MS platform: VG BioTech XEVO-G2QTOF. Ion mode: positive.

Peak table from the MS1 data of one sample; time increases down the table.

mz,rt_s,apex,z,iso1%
128.950,188,3.5e2,-,-
130.967,189,4.8e2,-,-
113.963,190,2.7e2,-,-
339.120,190,3.3e2,-,-
130.161,190,2.8e2,-,-
199.986,191,3.0e2,-,-
369.118,191,3.2e2,-,-
111.020,192,6.0e2,-,-
110.020,192,5.6e2,-,-
354.133,192,2.9e2,1,25
158.002,192,4.0e2,-,-
182.985,193,3.2e2,-,-
141.958,193,3.1e2,-,-
159.965,193,2.7e2,-,-
141.958,193,4.3e2,-,-
128.949,194,3.0e2,-,-
130.967,194,4.2e2,-,-
440.147,195,6.1e2,-,-
351.111,195,2.8e2,-,-
422.137,195,5.8e2,-,-
186.956,195,5.8e2,-,-
111.022,195,4.2e2,-,-
158.002,196,4.4e2,-,-
110.019,196,5.8e2,-,-
129.066,196,4.1e2,-,-
208.065,196,4.1e2,-,-
141.959,196,3.6e2,-,-
440.146,196,3.0e2,-,-
208.069,196,3.8e2,-,-
391.093,196,2.7e2,-,-
112.018,197,2.6e2,-,-
175.117,198,2.6e2,-,-
130.965,198,3.9e2,-,-
128.107,198,4.8e2,-,-
381.223,198,4.2e2,-,-
141.958,199,3.7e2,-,-
375.121,199,2.7e2,-,-
110.020,199,5.5e2,-,-
364.122,199,3.0e2,-,-
381.219,199,4.0e2,-,-
385.054,200,3.7e2,-,-
158.000,200,2.8e2,-,-
111.024,200,4.3e2,-,-
182.985,200,3.3e2,-,-
186.955,201,5.1e2,-,-
112.017,201,3.0e2,-,-
312.109,201,4.4e2,-,-
209.069,202,4.3e2,-,-
325.112,202,4.0e2,-,-
827.163,202,3.5e2,-,-
409.109,202,3.4e2,-,-
826.166,202,2.6e2,-,-
141.961,202,4.2e2,-,-
209.044,202,2.6e2,-,-
790.275,202,3.5e2,-,-
608.147,202,3.5e2,2,58
795.228,202,3.2e2,-,-
405.157,202,3.0e2,-,-
378.027,202,3.0e2,-,-
487.052,202,5.1e2,-,-
145.050,202,3.4e2,-,-
325.109,202,2.7e2,-,-
427.084,202,3.6e2,-,-
811.207,202,3.5e2,-,-
369.119,202,4.5e2,-,-
174.969,202,3.0e2,-,-
665.115,203,4.9e2,-,-
182.986,203,4.0e2,-,-
414.088,203,3.4e2,-,-
795.231,203,3.0e2,-,-
111.020,203,4.9e2,-,-
141.958,204,4.7e2,-,-
130.966,204,5.2e2,-,-
539.192,204,4.9e2,1,28
110.019,204,6.0e2,-,-
158.002,205,5.1e2,-,-
175.147,205,3.0e2,-,-
419.704,205,3.0e2,-,-
425.083,205,6.1e2,-,-
158.006,205,2.6e2,-,-
452.119,205,2.7e2,-,-
182.065,205,5.2e2,1,21
224.071,205,3.6e2,-,-
210.062,206,3.5e2,-,-
123.119,206,2.8e2,-,-
182.063,206,5.1e2,1,22
356.117,206,3.7e2,-,-
196.063,206,2.6e2,-,-
356.121,206,5.4e2,-,-
432.259,206,3.2e2,-,-
208.073,206,4.8e2,-,-
440.116,206,3.0e2,-,-
419.695,206,3.0e2,-,-
225.150,206,4.7e2,-,-
179.071,206,3.2e2,-,-
425.092,206,2.8e2,-,-
422.163,206,3.0e2,-,-
208.146,206,2.7e2,-,-
111.020,207,5.9e2,-,-
355.120,207,3.5e2,-,-
